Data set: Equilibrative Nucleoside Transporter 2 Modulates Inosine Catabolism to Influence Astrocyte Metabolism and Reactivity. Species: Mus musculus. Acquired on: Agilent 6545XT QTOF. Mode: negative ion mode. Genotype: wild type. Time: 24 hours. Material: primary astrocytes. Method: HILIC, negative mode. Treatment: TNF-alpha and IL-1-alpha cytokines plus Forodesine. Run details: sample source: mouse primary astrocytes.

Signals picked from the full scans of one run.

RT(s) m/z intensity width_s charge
225 518.9 1.8e3 2 -
225 908.9 1.6e3 2 -
225 321.0 4.4e4 2 1
225 419.0 3.2e4 2 1
225 501.0 2.0e4 2 1
225 599.0 1.2e4 2 -
225 681.0 1.0e4 1 -
225 696.9 6.8e3 2 -
226 403.0 6.2e4 2 1
226 665.0 2.0e4 2 1
226 583.0 1.7e4 2 1
226 763.0 7.7e3 2 -
226 927.0 2.1e3 2 -
226 1024.8 8.3e2 6 -
226 225.0 4.0e2 4 -
226 141.0 7.9e5 6 1
226 223.0 8.4e4 5 -
226 485.0 3.7e4 4 1
226 567.0 3.4e4 4 1
226 747.0 1.4e4 2 1
226 829.0 7.2e3 2 1
226 1008.9 1.1e3 2 -
227 649.0 3.9e4 4 1
227 911.0 2.6e3 4 1
227 993.0 1.5e3 4 1
227 1157.0 4.6e2 2 -
227 1239.0 4.4e2 2 -
227 305.0 1.9e5 4 1
227 731.0 2.9e4 3 1
227 813.0 1.2e4 3 1
227 895.0 4.5e3 3 1
227 977.0 2.8e3 3 1
227 1075.0 6.7e2 3 -
227 1141.0 6.4e2 2 -
227 1223.0 4.1e2 2 -
227 1026.0 3.8e2 3 -
227 1067.0 3.6e2 2 -
228 387.0 2.5e5 4 1
228 469.0 1.3e5 3 1
228 551.0 7.4e4 3 1
228 633.0 6.3e4 3 1
228 715.0 4.1e4 3 1
228 797.0 1.2e4 3 1
228 879.0 3.3e3 3 1
228 961.0 1.9e3 2 1
228 345.0 1.7e3 3 -
228 1059.0 1.1e3 2 -
228 1043.0 8.0e2 2 -
228 903.0 5.5e2 3 -
228 224.0 2.7e3 5 -
228 657.0 1.5e3 3 -
228 493.0 1.3e3 4 -
228 739.0 1.0e3 3 -
228 919.0 8.5e2 3 -
228 1001.0 6.9e2 3 -
228 821.0 6.6e2 3 -
228 985.0 6.3e2 2 -
229 143.0 2.8e3 6 -
229 575.0 1.6e3 3 -
229 837.0 1.3e3 3 -
229 755.0 1.3e3 4 -
229 427.0 9.5e2 5 -
229 509.0 6.8e2 3 -
229 97.0 5.4e2 6 -
229 1016.9 4.8e2 3 -
229 329.0 2.7e3 4 -
229 411.0 2.6e3 4 -
229 263.0 1.5e3 2 -
229 591.0 1.5e3 5 -
229 673.0 1.3e3 4 -
229 770.9 8.4e2 3 -
229 852.9 8.0e2 4 -
229 934.9 7.4e2 4 -
230 427.0 1.3e3 4 -
230 606.9 1.2e3 3 -
230 509.0 1.1e3 3 -
230 181.0 1.0e3 5 -
230 688.9 7.5e2 4 -
230 704.9 5.3e2 3 -
230 786.9 5.0e2 2 -
230 361.0 9.5e2 3 -
230 524.9 7.4e2 4 -
230 278.9 4.9e2 12 -
230 599.0 4.6e2 3 -
231 99.0 1.6e3 5 -
231 247.0 1.2e3 5 -
231 622.9 7.1e2 4 -
231 442.9 5.9e2 6 -
231 540.9 4.6e2 4 -
231 516.9 3.9e2 2 -
232 157.0 5.7e3 7 -
232 337.0 4.5e2 4 -
232 159.0 4.2e2 4 -
232 377.0 3.9e2 3 -
233 360.9 8.1e2 6 -
234 119.0 6.5e3 4 1
234 221.0 9.4e2 2 -
234 376.9 4.5e2 9 -
236 227.1 4.9e2 6 -
236 217.0 4.8e2 24 -
238 128.0 4.0e2 6 -
239 98.9 2.4e4 8 -
239 100.9 6.3e3 9 -
239 167.0 6.2e2 7 -
239 83.0 2.8e3 7 -
240 85.0 9.0e2 8 -
240 145.1 7.1e3 8 1
240 127.1 1.3e3 7 -
240 183.0 6.3e2 6 -
244 74.0 8.4e2 15 -
244 104.0 1.7e3 7 -
245 87.0 4.2e2 8 -
246 61.0 5.2e2 20 -
247 99.0 6.9e2 3 -
247 171.0 6.8e2 7 -
248 242.1 1.3e4 6 1
248 316.1 5.1e3 6 1
249 85.0 1.2e4 2 -
252 129.0 1.3e3 5 -
252 85.0 2.0e4 4 1
252 167.0 5.6e2 3 -
254 87.0 1.9e3 6 -
254 131.0 5.4e2 4 -
255 536.1 5.8e2 5 -
256 214.0 6.5e3 6 1
256 79.0 1.2e3 7 -
256 236.9 3.6e2 7 -
256 140.0 9.0e2 6 -
257 98.9 2.5e4 71 -
258 100.9 6.8e3 72 -
258 83.0 1.9e3 53 -
258 217.0 4.2e2 8 -
259 320.1 5.7e2 3 -
260 239.1 4.6e2 6 -
262 161.0 3.2e3 6 -
262 125.0 8.7e2 6 -
262 179.1 6.1e4 5 1
262 99.0 1.1e3 8 -
262 359.1 9.1e2 6 -
263 87.0 3.3e3 6 -
263 71.0 7.2e2 6 -
265 117.0 1.5e3 5 -
267 154.9 3.9e2 3 -
267 73.0 5.4e3 4 -
267 288.1 5.1e2 3 -
268 103.0 5.8e2 3 -
268 421.1 6.3e3 3 1
268 88.0 3.2e3 3 -
268 174.0 2.2e3 3 -
268 130.1 2.0e3 4 -
268 306.1 1.8e3 3 -
268 147.0 7.7e2 4 -
268 115.0 5.8e2 4 -
268 129.0 5.8e2 6 -
268 459.0 5.4e2 3 -
269 101.0 4.9e2 12 -
269 146.0 5.9e2 4 -
269 457.0 4.6e2 3 -
269 272.1 3.9e2 3 -
270 419.1 5.2e3 4 1
271 102.1 2.9e4 4 1
271 146.0 2.4e4 4 1
271 128.0 4.6e3 4 -
271 168.0 1.3e3 5 -
271 331.1 4.7e2 2 -
272 184.0 2.1e3 5 -
272 74.0 4.2e2 4 -
275 61.0 5.6e2 4 -
277 307.1 8.8e2 5 -
278 88.0 7.9e3 4 -
278 132.0 7.3e3 4 1
278 170.0 6.9e2 5 -
278 154.0 4.2e2 3 -
279 115.0 4.2e3 4 -
279 71.0 3.5e3 5 1
279 133.0 4.1e3 4 -
279 73.0 2.3e3 5 -
279 89.0 1.3e3 4 -
281 225.1 2.7e3 5 -
281 160.1 6.5e2 4 -
281 181.1 3.6e2 4 -
282 110.1 4.3e2 5 -
282 116.1 3.8e2 2 -
289 386.0 2.0e3 3 -
291 81.0 1.6e3 4 -
291 79.0 2.6e3 4 -
292 157.0 6.7e2 25 -
300 346.1 1.8e3 4 -
303 61.0 5.1e2 23 -
305 606.1 1.3e4 3 1
305 644.0 1.0e3 3 -
306 121.0 2.4e3 7 -
306 77.0 1.4e3 7 -
306 190.0 4.7e2 4 -
307 97.0 6.7e3 3 -
307 662.1 1.4e3 4 -
307 80.0 9.1e2 3 -
307 540.1 8.3e2 3 -
308 333.1 2.0e3 4 -
310 141.0 6.4e2 6 -
